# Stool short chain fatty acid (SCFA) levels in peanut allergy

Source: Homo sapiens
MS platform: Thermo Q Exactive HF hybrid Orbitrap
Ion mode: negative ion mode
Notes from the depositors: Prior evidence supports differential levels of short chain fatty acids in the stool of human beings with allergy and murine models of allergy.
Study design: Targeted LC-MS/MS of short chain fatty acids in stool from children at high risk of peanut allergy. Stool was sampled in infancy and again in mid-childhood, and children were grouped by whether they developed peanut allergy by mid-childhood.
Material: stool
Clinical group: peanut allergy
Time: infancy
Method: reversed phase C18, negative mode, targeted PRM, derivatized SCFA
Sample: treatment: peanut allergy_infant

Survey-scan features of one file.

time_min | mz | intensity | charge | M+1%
6.71 | 173.1178 | 5.0e3 | - | -
6.71 | 481.8773 | 4.7e3 | - | -
6.72 | 197.0428 | 5.0e3 | - | -
6.72 | 364.1569 | 2.2e4 | 1 | 17
6.72 | 400.1335 | 6.7e3 | - | -
6.72 | 410.1623 | 5.9e3 | - | -
6.73 | 427.1525 | 2.8e4 | 1 | 16
6.73 | 407.8729 | 8.4e3 | - | -
6.73 | 377.8581 | 5.7e3 | - | -
6.73 | 189.0528 | 5.0e3 | - | -
6.73 | 276.9225 | 4.8e3 | - | -
6.73 | 193.9263 | 4.7e3 | - | -
6.73 | 199.0972 | 5.0e3 | - | -
6.73 | 268.8688 | 4.6e3 | - | -
6.74 | 363.8764 | 5.4e3 | - | -
6.74 | 339.9122 | 8.7e3 | - | -
6.74 | 180.8121 | 6.1e3 | - | -
6.74 | 264.0630 | 6.8e3 | - | -
6.74 | 228.9941 | 4.6e3 | - | -
6.75 | 264.9096 | 5.1e3 | - | -
6.75 | 199.8992 | 1.0e4 | - | -
6.75 | 167.0707 | 5.6e3 | - | -
6.75 | 248.8909 | 5.5e3 | - | -
6.75 | 364.1998 | 4.9e3 | - | -
6.76 | 163.8967 | 1.0e4 | - | -
6.76 | 325.9068 | 6.2e3 | - | -
6.76 | 354.8961 | 5.5e3 | - | -
6.76 | 215.0097 | 2.8e4 | - | -
6.76 | 207.8774 | 5.7e3 | - | -
6.76 | 178.9936 | 4.6e3 | - | -
6.77 | 319.1052 | 2.3e4 | - | -
6.77 | 235.8613 | 1.2e4 | - | -
6.77 | 290.8738 | 6.8e3 | - | -
6.77 | 300.9195 | 5.4e3 | - | -
6.77 | 377.8443 | 5.4e3 | - | -
6.77 | 318.8754 | 5.4e3 | - | -
6.77 | 291.8654 | 5.2e3 | - | -
6.77 | 284.9323 | 5.1e3 | - | -
6.77 | 222.9061 | 4.7e3 | - | -
6.77 | 154.0138 | 9.8e3 | - | -
6.78 | 332.9326 | 6.6e3 | - | -
6.78 | 489.8302 | 5.8e3 | - | -
6.78 | 186.9335 | 5.3e3 | - | -
6.78 | 199.0972 | 5.1e3 | - | -
6.78 | 475.8604 | 4.7e3 | - | -
6.78 | 261.8512 | 1.0e4 | - | -
6.78 | 199.8992 | 9.9e3 | - | -
6.78 | 177.9516 | 6.0e3 | - | -
6.78 | 254.9418 | 5.5e3 | - | -
6.79 | 423.8434 | 5.9e3 | - | -
6.79 | 295.8821 | 4.6e3 | - | -
6.80 | 174.9157 | 1.1e4 | - | -
6.80 | 180.9307 | 6.1e3 | - | -
6.80 | 235.8637 | 5.8e3 | - | -
6.80 | 165.9300 | 4.9e3 | - | -
6.80 | 235.9905 | 1.2e4 | - | -
6.80 | 487.1704 | 8.9e3 | - | -
6.80 | 366.8880 | 5.9e3 | - | -
6.80 | 411.8555 | 5.5e3 | - | -
6.80 | 298.8878 | 5.3e3 | - | -
6.80 | 163.0393 | 4.9e3 | - | -
6.80 | 187.8732 | 4.7e3 | - | -
6.80 | 189.0528 | 5.1e3 | - | -
6.80 | 249.0309 | 4.7e3 | - | -
6.81 | 182.9212 | 1.1e4 | - | -
6.81 | 315.0588 | 2.0e4 | - | -
6.81 | 348.9537 | 1.1e4 | - | -
6.82 | 350.9515 | 8.2e3 | - | -
6.82 | 165.0299 | 7.9e3 | - | -
6.83 | 215.0094 | 1.6e4 | - | -
6.83 | 320.0504 | 1.3e4 | - | -
6.83 | 173.1178 | 6.0e3 | - | -
6.83 | 256.9374 | 4.9e3 | - | -
6.83 | 183.9127 | 4.8e3 | - | -
6.84 | 329.8390 | 5.4e3 | - | -
6.84 | 201.9058 | 5.4e3 | - | -
6.84 | 271.0505 | 4.8e3 | - | -
6.84 | 362.8761 | 2.0e4 | - | -
6.84 | 199.8994 | 1.0e4 | - | -
6.84 | 288.0397 | 8.8e3 | - | -
6.84 | 228.9941 | 7.0e3 | - | -
6.84 | 354.8978 | 6.0e3 | - | -
6.84 | 180.8129 | 5.1e3 | - | -
6.84 | 253.0661 | 2.2e4 | - | -
6.84 | 255.9511 | 1.4e4 | - | -
6.84 | 343.8676 | 1.3e4 | - | -
6.84 | 196.9466 | 1.1e4 | - | -
6.84 | 274.9606 | 8.6e3 | - | -
6.84 | 243.1239 | 7.7e3 | - | -
6.84 | 185.9156 | 6.2e3 | - | -
6.84 | 199.0586 | 5.3e3 | - | -
6.84 | 162.8384 | 5.0e3 | - | -
6.84 | 422.9456 | 4.7e3 | - | -
6.85 | 278.0785 | 2.2e4 | - | -
6.85 | 182.9455 | 1.1e4 | - | -
6.85 | 325.1847 | 8.9e3 | - | -
6.85 | 242.8759 | 8.5e3 | - | -
6.85 | 398.8872 | 8.4e3 | - | -
6.85 | 460.8573 | 6.8e3 | - | -
6.85 | 453.9272 | 6.4e3 | - | -
6.85 | 165.8938 | 5.4e3 | - | -
6.85 | 271.9022 | 5.2e3 | - | -
6.85 | 436.8778 | 1.9e4 | - | -
6.85 | 229.8743 | 1.1e4 | - | -
6.85 | 323.9009 | 9.3e3 | - | -
6.85 | 342.9480 | 9.0e3 | - | -
6.85 | 458.8626 | 7.3e3 | - | -
6.86 | 332.9227 | 1.1e4 | - | -
6.86 | 165.0187 | 8.7e3 | - | -
6.86 | 270.9489 | 7.8e3 | - | -
6.87 | 272.9546 | 8.5e3 | - | -
6.87 | 174.9138 | 2.4e4 | - | -
6.87 | 420.9074 | 1.5e4 | - | -
6.87 | 222.9617 | 8.4e3 | - | -
6.87 | 337.9696 | 2.6e4 | - | -
6.87 | 277.0971 | 2.0e4 | - | -
6.87 | 359.0354 | 1.7e4 | - | -
6.87 | 314.9245 | 1.1e4 | - | -
6.87 | 194.9884 | 1.1e4 | - | -
6.88 | 354.0328 | 2.5e4 | - | -
6.88 | 320.0239 | 2.2e4 | - | -
6.88 | 424.0198 | 1.8e4 | - | -
6.89 | 244.9479 | 2.8e4 | - | -
6.89 | 383.0176 | 2.0e4 | - | -
6.89 | 337.8895 | 1.9e4 | - | -
6.89 | 484.1237 | 1.9e4 | - | -
6.89 | 442.8947 | 1.7e4 | - | -
6.90 | 415.9859 | 2.5e4 | - | -
6.90 | 210.9838 | 2.3e4 | - | -
6.90 | 258.1036 | 2.0e4 | - | -
6.90 | 331.0405 | 1.9e4 | - | -
6.90 | 395.9091 | 1.8e4 | - | -
6.90 | 252.0751 | 1.7e4 | - | -
6.90 | 191.9299 | 1.6e4 | - | -
6.90 | 389.0251 | 1.2e4 | - | -
6.90 | 264.9347 | 2.6e4 | - | -
6.90 | 297.1369 | 2.1e4 | - | -
6.90 | 350.9242 | 1.7e4 | - | -
6.91 | 244.9855 | 3.0e4 | - | -
6.91 | 211.0915 | 2.8e4 | - | -
6.91 | 169.0914 | 2.2e4 | - | -
6.91 | 349.9953 | 2.2e4 | - | -
6.91 | 292.9871 | 1.4e4 | - | -
6.91 | 385.9396 | 1.3e4 | - | -
6.91 | 313.9906 | 2.1e4 | - | -
6.91 | 317.1520 | 1.6e4 | - | -
6.91 | 354.9579 | 1.4e4 | - | -
6.92 | 174.9966 | 2.7e4 | - | -
6.92 | 349.0795 | 1.9e4 | - | -
6.92 | 314.9242 | 1.7e4 | - | -
6.92 | 289.1206 | 3.0e4 | - | -
6.92 | 283.9136 | 1.7e4 | - | -
6.92 | 356.0319 | 1.7e4 | - | -
6.93 | 334.9117 | 2.5e4 | - | -
6.93 | 294.9537 | 1.9e4 | - | -
6.94 | 181.0157 | 1.6e4 | - | -
6.94 | 200.9979 | 1.5e4 | - | -
6.94 | 257.9192 | 1.2e4 | - | -
6.94 | 240.9110 | 2.2e4 | - | -
6.94 | 306.0406 | 1.8e4 | - | -
6.95 | 342.9668 | 3.0e4 | - | -
6.95 | 152.0457 | 2.0e4 | - | -
6.95 | 388.8743 | 1.5e4 | - | -
6.95 | 199.8990 | 1.5e4 | - | -
6.95 | 488.8295 | 1.2e4 | - | -
6.95 | 174.9146 | 2.6e4 | - | -
6.95 | 442.1237 | 1.8e4 | - | -
6.95 | 370.8872 | 1.8e4 | - | -
6.95 | 316.8878 | 1.7e4 | - | -
6.95 | 180.9291 | 1.4e4 | - | -
6.95 | 284.0891 | 1.3e4 | - | -
6.95 | 312.9357 | 1.2e4 | - | -
6.95 | 159.0655 | 1.0e4 | - | -
6.95 | 188.9072 | 8.2e3 | - | -
6.96 | 305.9717 | 2.5e4 | - | -
6.96 | 287.9993 | 2.0e4 | - | -
6.96 | 362.8762 | 2.0e4 | - | -
6.96 | 488.9709 | 1.9e4 | - | -
6.96 | 245.0468 | 1.8e4 | - | -
6.96 | 309.8705 | 1.2e4 | - | -
6.96 | 181.0168 | 1.2e4 | - | -
6.96 | 190.8881 | 1.1e4 | - | -
6.96 | 157.0499 | 9.7e3 | - | -
6.96 | 255.0819 | 1.9e4 | - | -
6.96 | 209.0217 | 1.7e4 | - | -
6.96 | 181.9314 | 1.7e4 | - | -
6.96 | 307.9694 | 1.7e4 | - | -
6.96 | 154.9179 | 1.6e4 | - | -
6.96 | 171.0657 | 1.5e4 | - | -
6.96 | 350.9243 | 1.3e4 | - | -
6.96 | 332.9227 | 1.2e4 | - | -
6.96 | 447.9102 | 9.1e3 | - | -
6.96 | 308.9167 | 2.3e4 | - | -
6.96 | 296.0891 | 1.3e4 | - | -
6.97 | 375.8785 | 2.4e4 | - | -
6.97 | 332.9381 | 2.3e4 | - | -
6.97 | 289.9973 | 2.1e4 | - | -
6.97 | 343.8676 | 1.4e4 | - | -
6.97 | 399.9205 | 1.4e4 | - | -
6.97 | 472.0653 | 1.2e4 | - | -
